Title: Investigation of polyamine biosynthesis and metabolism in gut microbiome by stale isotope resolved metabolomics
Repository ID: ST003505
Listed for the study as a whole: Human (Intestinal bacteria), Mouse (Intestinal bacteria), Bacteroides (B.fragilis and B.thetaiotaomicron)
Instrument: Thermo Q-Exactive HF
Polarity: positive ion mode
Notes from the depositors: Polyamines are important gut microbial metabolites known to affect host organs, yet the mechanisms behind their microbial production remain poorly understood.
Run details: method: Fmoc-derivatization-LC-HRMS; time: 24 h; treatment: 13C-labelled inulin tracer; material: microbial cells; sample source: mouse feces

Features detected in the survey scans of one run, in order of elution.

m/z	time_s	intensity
113.964	34	3.4e6
117.960	34	3.3e6
140.951	34	3.2e6
141.959	34	1.9e6
112.967	34	1.5e6
184.985	34	1.1e6
140.961	34	1.1e6
138.980	34	9.0e5
154.967	34	7.7e5
182.962	34	7.7e5
161.969	34	7.2e5
145.954	34	7.2e5
133.975	34	6.9e5
200.972	34	6.6e5
125.964	34	6.2e5
128.951	34	3.5e6
158.961	34	3.3e6
135.117	34	1.9e6
130.008	34	1.6e6
106.992	34	1.1e6
83.086	34	1.0e6
225.060	34	7.5e5
116.053	35	2.6e6
87.081	35	9.7e5
298.081	35	8.5e5
130.966	35	1.2e6
97.102	35	9.5e5
120.024	35	7.8e5
176.013	35	5.7e5
91.039	35	2.3e6
101.096	35	2.1e6
271.263	35	5.8e5
148.977	35	5.1e5
85.065	36	1.4e6
224.063	36	9.4e5
109.101	36	7.8e5
149.045	36	7.7e5
299.079	36	6.7e5
79.055	36	3.0e6
171.149	36	2.7e6
214.089	36	1.2e6
129.127	36	1.2e6
300.060	36	1.0e6
113.096	36	7.8e5
373.097	36	5.2e5
391.284	37	9.7e5
301.058	37	7.4e5
95.086	37	8.3e5
225.043	37	6.8e5
81.070	37	3.3e6
101.096	37	2.1e6
143.143	37	1.1e6
87.081	37	1.0e6
123.044	37	6.5e5
280.162	37	5.4e5
115.112	38	1.9e6
149.045	38	7.3e5
149.977	38	6.8e5
114.092	38	2.6e6
139.112	38	2.0e6
135.117	38	1.7e6
129.127	38	1.4e6
137.132	38	1.1e6
111.117	38	7.6e5
159.065	38	7.4e5
371.101	38	3.2e6
279.159	38	3.0e6
80.050	38	1.5e6
127.112	38	1.1e6
143.143	38	1.1e6
121.065	38	1.1e6
109.101	38	7.9e5
97.065	38	7.8e5
137.060	38	6.7e5
355.069	38	5.8e5
205.086	39	1.3e6
102.092	39	7.8e5
145.122	39	6.7e5
149.096	39	6.0e5
143.107	39	5.8e5
115.075	39	5.2e5
111.081	39	5.1e5
130.123	39	1.1e6
108.053	39	1.6e6
87.045	39	1.0e6
88.076	39	7.8e5
136.021	40	2.2e6
211.984	40	1.0e6
149.045	40	7.1e5
123.117	40	6.9e5
135.080	40	6.4e5
97.029	40	5.1e5
98.976	40	5.4e5
121.065	40	9.2e5
125.986	41	3.5e6
84.960	41	3.4e6
114.092	41	2.0e6
143.997	41	1.1e6
102.128	41	8.8e5
152.947	41	8.8e5
350.892	41	5.0e5
356.909	42	2.6e6
424.896	42	3.0e6
492.884	42	2.1e6
560.871	42	1.6e6
696.845	42	1.4e6
764.832	42	1.1e6
157.083	42	7.3e5
628.858	43	1.4e6
832.820	43	1.0e6
968.795	43	5.0e5
699.853	43	5.0e5
185.115	43	1.2e6
900.807	43	6.9e5
139.073	43	6.0e5
767.841	43	6.0e5
283.224	44	2.0e6
167.104	44	1.2e6
78.095	44	8.6e5
141.088	44	2.2e6
321.043	44	1.7e6
175.109	44	9.6e5
161.093	44	7.0e5
241.068	44	1.9e6
113.057	44	1.6e6
297.240	45	2.4e6
193.131	45	2.2e6
193.120	45	6.1e5
165.088	45	6.0e5
169.083	45	5.9e5
78.095	46	1.3e6
226.961	46	1.2e6
669.371	46	1.1e6
227.044	46	6.6e5
997.475	46	6.0e5
704.867	46	1.4e6
805.846	46	9.8e5
976.816	46	7.0e5
635.878	47	3.3e6
941.319	47	1.4e6
771.351	47	1.8e6
737.358	47	1.7e6
907.326	47	1.5e6
975.313	47	1.5e6
839.339	47	1.4e6
703.364	47	1.4e6
600.881	47	1.1e6
93.203	47	1.1e6
100.757	47	6.7e5
215.125	47	5.9e5
96.042	47	5.1e5
805.345	48	1.6e6
78.095	48	1.6e6
85.649	48	1.2e6
420.885	48	8.5e5
240.966	48	8.1e5
941.820	48	7.2e5
91.988	48	6.2e5
873.833	48	7.9e5
540.889	48	5.3e5
104.107	49	1.2e6
635.377	49	7.3e5
608.876	49	5.6e5
352.897	49	5.3e5
444.929	49	5.1e5
242.925	49	2.7e6
446.887	49	9.0e5
378.900	49	6.7e5
952.149	49	5.1e5
873.332	49	1.4e6
91.987	49	7.5e5
140.068	50	1.5e6
237.146	50	7.8e5
413.266	50	1.3e6
239.198	50	6.3e5
136.062	50	2.7e6
150.112	50	1.5e6
136.073	50	1.1e6
236.071	50	1.1e6
152.104	50	6.2e5
106.087	51	5.1e5
172.094	51	3.0e6
107.049	51	2.2e6
132.048	51	1.9e6
692.834	51	6.3e5
205.068	51	2.8e6
216.120	51	2.8e6
760.821	51	5.8e5
828.808	51	5.5e5
556.860	51	5.4e5
194.139	52	1.6e6
139.050	52	5.2e5
243.941	52	7.1e5
675.902	52	6.4e5
268.962	52	6.1e5
174.039	52	5.9e5
488.872	52	5.8e5
624.846	52	5.8e5
79.055	52	9.6e5
403.953	52	9.3e5
471.940	52	9.3e5
539.928	52	7.7e5
214.105	52	7.2e5
607.914	52	7.2e5
233.063	52	6.6e5
192.123	52	6.5e5
152.057	52	5.8e5
743.890	52	5.5e5
218.920	52	5.0e5
267.978	53	2.5e6
199.990	53	1.5e6
335.965	53	1.5e6
216.922	53	1.5e6
146.092	53	6.6e5
245.996	53	6.7e5
309.988	53	6.0e5
431.947	53	2.1e6
499.935	53	2.1e6
174.014	53	1.3e6
567.922	53	1.1e6
158.154	53	9.9e5
635.909	53	9.4e5
162.013	53	9.3e5
703.896	53	6.5e5
132.987	53	6.4e5
771.884	53	5.8e5
257.100	54	2.1e6
363.960	54	2.0e6
568.956	54	1.0e6
636.943	54	5.4e5
432.981	54	2.2e6
500.969	54	1.3e6
208.118	54	1.1e6
159.989	54	8.0e5
637.977	54	6.8e5
130.154	54	5.3e5
569.990	54	1.2e6
130.123	54	9.8e5
502.003	54	8.0e5
130.155	54	5.1e5
102.128	55	2.0e6
185.165	55	5.3e5
639.011	55	5.3e5
315.017	55	2.4e6
452.026	55	1.3e6
206.102	55	6.0e5
130.050	56	2.4e6
706.998	56	1.3e6
844.007	56	1.2e6
589.035	56	8.8e5
156.027	56	2.3e6
130.123	56	9.3e5
121.065	56	5.1e5
123.055	56	1.5e6
628.982	56	1.4e6
491.974	56	8.4e5
275.025	57	2.6e6
114.091	57	2.2e6
80.050	57	1.4e6
127.112	57	8.4e5
765.991	57	6.9e5
137.046	57	1.1e6
140.032	57	1.1e6
148.043	57	8.5e5
656.001	57	5.4e5
162.002	58	1.2e6
87.081	58	8.9e5
100.040	58	5.1e5
412.033	58	3.5e6
121.065	58	6.0e5
149.045	58	5.1e5
114.092	59	2.3e6
150.058	59	1.5e6
159.991	59	1.4e6
128.072	59	7.2e5
160.007	59	6.4e5
846.045	59	8.7e5
113.096	59	6.0e5
113.035	59	5.5e5
123.055	59	3.0e6
136.021	59	2.0e6
80.050	59	1.3e6
130.123	59	1.2e6
153.041	60	1.2e6
160.995	60	8.1e5
460.015	60	6.4e5
845.041	60	2.7e6
136.021	60	2.3e6
392.028	60	1.9e6
175.972	60	1.9e6
117.038	60	1.2e6
160.004	60	1.2e6
296.046	60	6.9e5
530.040	60	6.1e5
121.065	60	6.0e5
97.065	60	6.0e5
413.037	60	5.9e5
143.107	60	5.5e5
136.062	61	3.1e6
283.972	61	1.7e6
228.990	61	6.0e5
370.046	61	1.1e6
81.070	61	2.4e6
398.999	61	5.6e5
420.981	62	1.8e6
210.980	62	1.6e6
290.086	62	1.1e6
287.018	62	6.4e5
557.990	62	3.2e6
324.999	62	1.3e6
529.037	62	3.3e6
87.081	62	9.5e5
97.102	62	7.4e5
694.998	62	5.1e5
301.983	63	2.5e6
159.992	63	8.5e5
149.045	63	5.6e5
108.053	63	1.1e6
123.044	63	9.7e5
135.117	64	1.5e6
115.112	64	1.3e6
136.021	64	2.2e6
311.022	64	1.2e6
152.032	64	1.0e6
165.054	65	1.3e6
199.180	65	5.9e5
114.092	65	2.3e6
116.053	65	1.8e6
136.076	65	1.3e6
204.008	65	9.7e5
300.060	65	8.8e5
284.099	65	5.5e5
152.057	65	9.7e5
233.149	65	6.4e5
214.059	65	5.5e5
183.610	66	2.3e6
226.020	66	2.2e6
219.134	66	1.3e6
183.076	66	1.2e6
227.024	66	9.1e5
84.045	66	8.7e5
95.086	66	7.1e5
175.108	66	6.6e5
199.029	66	6.4e5
227.982	66	5.3e5
223.069	66	1.9e6
253.129	66	1.1e6
276.143	66	5.7e5
255.977	66	5.1e5
261.144	66	3.2e6
185.092	66	2.7e6
89.071	66	2.2e6
133.032	66	1.1e6
195.006	66	1.1e6
234.133	66	8.1e5
121.065	66	6.7e5
366.213	66	6.4e5
229.118	66	6.4e5
212.053	66	6.3e5
247.129	66	6.0e5
168.015	66	5.9e5
173.024	67	3.4e6
201.087	67	2.5e6
203.139	67	2.4e6
215.139	67	1.6e6
186.185	67	9.6e5
212.103	67	8.4e5
151.042	67	7.7e5
195.076	67	6.6e5
184.112	67	5.8e5
246.206	67	5.4e5
207.074	67	7.0e5
298.081	68	8.7e5
256.176	68	5.1e5
189.123	68	2.7e6
79.055	68	2.2e6
234.085	68	1.9e6
199.108	68	1.5e6
273.132	68	1.1e6
137.132	68	1.1e6
221.089	68	5.1e5
296.099	68	1.1e6
121.101	68	1.0e6
122.097	68	7.0e5
105.053	68	5.0e5
281.051	69	1.4e6
148.060	69	3.1e6
155.081	69	3.5e6
87.045	69	1.8e6
251.069	69	1.3e6
130.123	69	1.1e6
128.951	69	7.6e5
130.154	69	7.3e5
173.078	69	7.1e5
224.128	69	7.1e5
101.096	70	1.7e6
88.113	70	8.4e5
91.039	70	2.0e6
217.154	70	1.9e6
86.061	71	2.7e6
